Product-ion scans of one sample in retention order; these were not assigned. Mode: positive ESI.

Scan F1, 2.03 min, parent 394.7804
<m_z>175.1192 185.1652 198.1239 213.1594 226.1186 240.1363 286.1864 303.2141 355.1610 379.6957</m_z>
<intensity>62 100 45 31 77 52 40 38 70 54</intensity>

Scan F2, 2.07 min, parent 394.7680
<m_z>175.1193 185.1655 226.1185 286.1864 303.2137 324.1753 327.1288 355.1602 379.1992 379.6961</m_z>
<intensity>49 60 100 69 58 52 44 44 60 46</intensity>

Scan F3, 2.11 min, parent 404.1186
<m_z>175.1191 185.1650 226.1185 258.1080 297.1662 355.1623 393.6977 394.8951 395.2285 402.2079</m_z>
<intensity>34 74 55 26 33 29 53 100 35 62</intensity>

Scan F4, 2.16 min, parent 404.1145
<m_z>175.1199 185.1652 226.1183 338.1788 355.1625 384.6891 390.2078 393.6958 394.8920 402.2075</m_z>
<intensity>38 65 94 32 40 37 32 57 34 100</intensity>

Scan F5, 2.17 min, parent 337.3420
<m_z>173.1285 174.1303 183.1142 185.1643 201.1238 213.1604 228.1709 244.1296 261.1555 262.1595</m_z>
<intensity>42 11 10 14 21 10 24 28 100 23</intensity>

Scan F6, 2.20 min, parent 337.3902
<m_z>173.1285 183.1142 185.1650 201.1242 228.1708 244.1292 261.1554 327.9469 328.2015 333.1782</m_z>
<intensity>24 12 20 16 18 11 100 10 12 10</intensity>

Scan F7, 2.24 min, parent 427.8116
<m_z>185.1651 198.1238 226.1187 258.1062 309.1790 327.1284 355.1608 403.8952 404.2287 418.2381</m_z>
<intensity>100 42 93 40 51 42 49 66 49 41</intensity>

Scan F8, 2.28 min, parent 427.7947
<m_z>185.1653 213.1596 226.1186 261.1242 309.1749 328.8698 342.2126 355.1620 356.8569 403.8912</m_z>
<intensity>97 41 100 40 40 42 39 59 77 35</intensity>

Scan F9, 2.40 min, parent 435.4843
<m_z>183.1505 201.1236 211.1448 230.1497 246.1438 255.1774 327.2005 335.2003 335.7011 343.1985</m_z>
<intensity>34 19 44 34 20 32 37 50 24 100</intensity>

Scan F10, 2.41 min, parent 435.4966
<m_z>173.1292 183.1502 211.1442 230.1503 255.1754 327.2029 335.2004 335.7011 343.1976 344.2002</m_z>
<intensity>24 28 48 28 36 28 62 22 100 22</intensity>

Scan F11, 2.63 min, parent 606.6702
<m_z>400.2671 426.2440 474.2399 521.7911 524.1934 557.3094 557.8111 558.3131 597.7702 598.2719</m_z>
<intensity>28 14 18 26 28 100 68 21 18 19</intensity>

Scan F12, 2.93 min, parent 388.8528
<m_z>166.0622 207.1250 219.1489 228.1135 235.1191 236.1220 273.1354 274.1357 301.1299 319.1402</m_z>
<intensity>17 35 38 8 100 20 41 8 34 9</intensity>

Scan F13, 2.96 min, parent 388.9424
<m_z>166.0615 207.1240 219.1493 235.1192 236.1223 273.1345 296.1252 301.1295 319.1381 373.2047</m_z>
<intensity>18 31 33 100 17 33 10 29 8 11</intensity>

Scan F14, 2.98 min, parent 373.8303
<m_z>211.1562 228.1818 239.1499 312.2020 313.1973 329.2294 339.2149 340.1985 356.2396 357.2234</m_z>
<intensity>69 32 30 42 29 49 39 31 65 100</intensity>

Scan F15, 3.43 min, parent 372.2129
<m_z>159.1143 185.0918 187.1079 201.1224 226.1547 244.1658 245.1687 300.1930 331.1973 332.2007</m_z>
<intensity>9 9 13 17 10 100 17 16 47 10</intensity>

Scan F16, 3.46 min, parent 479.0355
<m_z>199.1805 200.1843 227.1753 228.1787 236.0915 249.1597 253.1183 254.1202 277.1539 453.2527</m_z>
<intensity>90 15 42 12 14 24 100 16 13 9</intensity>

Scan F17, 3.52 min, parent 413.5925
<m_z>191.0821 219.1143 253.1686 283.0606 284.0625 369.2271</m_z>
<intensity>6 11 4 100 19 5</intensity>

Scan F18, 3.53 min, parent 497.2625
<m_z>182.0816 253.1664 270.1923 283.1288 315.1683 333.2075 341.2668 347.7075 348.1572 369.2608</m_z>
<intensity>45 100 55 67 20 32 29 18 19 33</intensity>

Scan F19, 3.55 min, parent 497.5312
<m_z>182.0819 253.1660 270.1926 283.1295 341.2657 347.2055 369.2602 397.7281 441.9513 442.2843</m_z>
<intensity>64 100 60 56 42 29 60 28 62 44</intensity>

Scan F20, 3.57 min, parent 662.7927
<m_z>185.1651 213.1600 246.1447 310.2138 555.3473 556.3444 556.8487 557.3453 589.8895 605.8792</m_z>
<intensity>44 100 50 31 33 39 48 35 25 41</intensity>

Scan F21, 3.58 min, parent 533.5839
<m_z>227.1028 257.1245 259.0927 356.1454 358.1610 368.1564 455.2122 467.7359 476.7408 477.2411</m_z>
<intensity>34 45 21 49 22 18 26 23 100 50</intensity>

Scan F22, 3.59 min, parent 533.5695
<m_z>227.1037 257.1245 259.0926 356.1448 368.1574 452.5086 455.2136 467.7349 476.7403 477.2430</m_z>
<intensity>39 47 22 52 19 22 31 44 100 54</intensity>

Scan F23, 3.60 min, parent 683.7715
<m_z>199.1808 226.1185 227.1752 243.1089 244.0922 261.1195 341.1454 358.1723 359.1751 457.2399</m_z>
<intensity>4 23 13 4 4 9 9 100 15 9</intensity>

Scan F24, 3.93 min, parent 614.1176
<m_z>213.1599 216.0985 258.1086 276.1185 295.1401 313.1495 329.1824 412.2184 428.2504 541.3340</m_z>
<intensity>48 62 67 57 55 75 47 55 100 70</intensity>

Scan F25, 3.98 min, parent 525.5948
<m_z>245.1284 292.1414 303.1635 317.1610 317.6620 361.1975 389.1933 390.1932 426.2238 463.2520</m_z>
<intensity>25 29 100 52 21 39 92 30 32 28</intensity>

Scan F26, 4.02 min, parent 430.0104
<m_z>211.1557 253.1663 254.1692 270.1928 279.1789 318.1467 341.2647 352.2318 426.2829 426.3184</m_z>
<intensity>14 100 16 35 12 24 24 28 18 15</intensity>

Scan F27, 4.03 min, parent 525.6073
<m_z>245.1284 264.1465 292.1396 303.1635 317.1612 352.6966 361.1982 366.6949 389.1923 426.2243</m_z>
<intensity>30 20 33 88 42 20 34 25 100 36</intensity>

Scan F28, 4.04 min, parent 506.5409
<m_z>171.1134 219.1491 220.1531 233.1507 247.1444 248.1480 249.1236 260.1597 318.1841 346.2112</m_z>
<intensity>12 100 12 8 100 22 12 15 7 19</intensity>

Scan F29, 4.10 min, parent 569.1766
<m_z>199.1079 227.1028 257.1245 356.1447 455.2132 467.7344 468.2357 476.7410 477.2420 477.7434</m_z>
<intensity>14 24 32 39 24 23 13 100 55 14</intensity>

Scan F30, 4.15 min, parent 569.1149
<m_z>199.1079 227.1021 257.1251 356.1447 385.1825 455.2138 467.7341 476.7400 477.2411 477.7424</m_z>
<intensity>16 24 35 45 13 26 20 100 58 15</intensity>

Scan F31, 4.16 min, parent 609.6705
<m_z>185.1277 313.1501 443.7352 444.2361 444.7371 446.2596 512.2460 517.2678 517.7690 518.2718</m_z>
<intensity>16 13 100 46 15 13 26 42 19 11</intensity>

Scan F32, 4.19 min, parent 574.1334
<m_z>212.1015 244.0941 261.1193 308.1718 309.1746 324.1195 341.1455 358.1721 359.1737 379.2087</m_z>
<intensity>37 22 39 90 18 21 61 100 25 79</intensity>

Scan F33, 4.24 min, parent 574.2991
<m_z>240.1339 245.1288 260.1966 415.1935 441.2098 443.7339 500.2764 500.7784 501.2797 512.2459</m_z>
<intensity>16 12 19 17 12 16 100 53 18 27</intensity>

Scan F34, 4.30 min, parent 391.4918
<m_z>199.1810 226.1190 227.0667 227.1755 243.1089 244.0937 324.1194 326.2440 341.1450 358.1719</m_z>
<intensity>46 28 15 100 13 15 14 26 23 21</intensity>

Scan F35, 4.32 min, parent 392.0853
<m_z>199.1804 226.1187 227.0666 227.1757 228.1789 243.1089 244.0940 326.2430 341.1454 358.1719</m_z>
<intensity>38 20 13 100 15 13 11 26 19 18</intensity>

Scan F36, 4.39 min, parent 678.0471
<m_z>254.1511 271.0605 323.2079 351.2020 352.2063 369.2134 466.2657 467.2690 563.3536 676.3406</m_z>
<intensity>9 8 10 30 7 10 100 32 12 6</intensity>

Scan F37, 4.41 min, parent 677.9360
<m_z>254.1505 323.2069 351.2019 352.2052 369.2145 466.2655 467.2679 468.2701 563.3560 676.3392</m_z>
<intensity>6 8 32 9 10 100 23 6 11 7</intensity>

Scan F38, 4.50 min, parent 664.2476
<m_z>227.1028 356.1454 455.2132 467.7344 518.2349 524.2755 598.7866 607.2953 607.7961 608.2980</m_z>
<intensity>26 39 24 26 25 26 23 100 87 24</intensity>

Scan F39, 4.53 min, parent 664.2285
<m_z>227.1023 356.1447 455.2121 467.7344 518.2353 568.2958 598.7864 607.2957 607.7971 608.2980</m_z>
<intensity>24 30 16 17 19 17 16 100 65 20</intensity>

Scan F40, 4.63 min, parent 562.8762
<m_z>187.1078 188.1110 201.1234 217.1354 229.1180 245.1292 330.1795 334.1765 335.1801 376.1853</m_z>
<intensity>100 10 15 10 31 11 6 40 10 13</intensity>

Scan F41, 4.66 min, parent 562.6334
<m_z>187.1078 188.1109 201.1237 229.1185 245.1283 334.1761 335.1804 376.1864 496.2745 496.7810</m_z>
<intensity>100 8 9 39 11 38 8 10 8 7</intensity>

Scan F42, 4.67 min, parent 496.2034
<m_z>226.1184 231.1700 235.1439 243.1449 249.1233 259.0922 263.1398 277.1182 342.2122 406.1597</m_z>
<intensity>49 41 98 55 100 42 48 56 24 28</intensity>

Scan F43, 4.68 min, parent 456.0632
<m_z>187.1449 197.1284 215.1395 253.1661 282.1808 286.1499 292.6790 293.1807 359.2376 438.2802</m_z>
<intensity>50 54 55 32 33 77 100 53 32 32</intensity>

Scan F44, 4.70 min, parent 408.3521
<m_z>166.0869 197.1298 225.1235 232.0970 243.1340 244.1372 279.1699 280.1742 345.1811 391.1862</m_z>
<intensity>29 18 22 10 100 21 52 12 13 11</intensity>

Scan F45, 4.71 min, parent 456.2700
<m_z>187.1443 243.1360 251.1492 282.1812 286.1500 292.6793 293.1810 295.0590 416.2580 438.2827</m_z>
<intensity>39 23 24 28 62 100 33 49 23 33</intensity>

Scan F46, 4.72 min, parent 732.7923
<m_z>185.1646 213.1594 325.1850 514.2601 569.7767 570.2776 570.7784 585.2985 626.3184 626.8196</m_z>
<intensity>20 45 17 14 98 100 21 19 58 42</intensity>

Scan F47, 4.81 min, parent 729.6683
<m_z>276.1356 327.2025 355.1969 356.2002 426.2334 426.2702 454.2651 525.3010 570.2698 630.3235</m_z>
<intensity>37 47 100 35 50 72 82 62 34 78</intensity>

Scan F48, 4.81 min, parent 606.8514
<m_z>199.1081 227.1025 244.1282 277.1177 295.1291 356.1427 392.1815 393.1829 550.2744 550.7762</m_z>
<intensity>23 50 19 20 13 12 100 13 31 14</intensity>

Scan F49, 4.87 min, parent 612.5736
<m_z>223.1078 249.1594 250.1637 277.1543 482.2365 525.6284 525.9630 526.2924 578.3280 595.3193</m_z>
<intensity>35 100 15 60 15 27 25 24 23 17</intensity>

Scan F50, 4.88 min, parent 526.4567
<m_z>191.1182 199.1077 227.1022 347.1924 372.7010 374.1711 417.2239 417.7258 460.2755 487.2533</m_z>
<intensity>28 38 98 44 21 88 100 65 20 24</intensity>

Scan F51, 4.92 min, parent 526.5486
<m_z>191.1178 199.1080 227.1027 242.1857 277.1178 347.1921 372.6994 374.1706 417.2233 417.7253</m_z>
<intensity>36 29 79 26 26 41 26 76 100 47</intensity>

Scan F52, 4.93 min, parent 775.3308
<m_z>213.1599 312.2278 313.2303 425.3135 562.7692 563.2695 563.7691 619.3100 619.8116 686.3091</m_z>
<intensity>57 100 17 18 81 47 16 22 15 12</intensity>

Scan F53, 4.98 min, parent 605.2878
<m_z>184.1335 199.1809 211.1441 263.1397 442.2183 450.7384 490.7472 493.2577 499.2617 499.7647</m_z>
<intensity>32 31 29 39 37 34 90 30 100 33</intensity>

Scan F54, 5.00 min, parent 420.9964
<m_z>199.1808 227.1755 238.1186 256.1286 298.2119 299.2159 327.2021 355.1981 369.2132 397.2818</m_z>
<intensity>58 100 40 43 87 19 23 16 18 20</intensity>

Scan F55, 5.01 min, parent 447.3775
<m_z>169.0974 170.0996 203.1387 217.1328 218.1368 245.1283 246.1309 300.1915 301.1953 316.1653</m_z>
<intensity>27 3 18 29 8 38 8 100 21 12</intensity>

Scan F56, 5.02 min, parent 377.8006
<m_z>217.1331 219.1492 220.1508 221.1567 231.1696 232.1743 247.1441 300.1926</m_z>
<intensity>4 100 13 4 26 4 11 5</intensity>

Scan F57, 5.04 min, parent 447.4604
<m_z>169.0976 203.1383 217.1335 245.1281 246.1301 263.1370 300.1917 301.1940 316.1650 429.2417</m_z>
<intensity>14 21 22 40 8 8 100 22 7 7</intensity>

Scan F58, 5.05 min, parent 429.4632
<m_z>185.1045 213.1234 217.1340 237.1357 245.1279 254.1607 255.1626 352.1982 369.2243 401.2275</m_z>
<intensity>15 86 97 20 25 100 17 14 39 30</intensity>

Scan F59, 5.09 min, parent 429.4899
<m_z>213.1230 217.1339 218.1373 237.1349 245.1284 254.1614 255.1648 352.1965 369.2246 401.2299</m_z>
<intensity>74 84 16 20 27 100 15 18 36 31</intensity>

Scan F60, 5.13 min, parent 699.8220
<m_z>227.1026 356.1447 455.2131 467.7337 518.2339 598.2902 598.7838 607.2959 607.7985 608.2981</m_z>
<intensity>21 20 13 15 13 12 15 100 74 26</intensity>

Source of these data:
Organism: Sorangium cellulosum
MS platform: maXis 4G
Sample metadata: extract: culture extract; medium: A medium; strain: So ceGT47; method: SPL-MS2
Study: Sorangium cellulosum So ce38 and So ceGT47, various media, auto-MS2 and SPL-MS2
Keywords: myxobacteria, Sorangium cellulosum, SPL-MS2
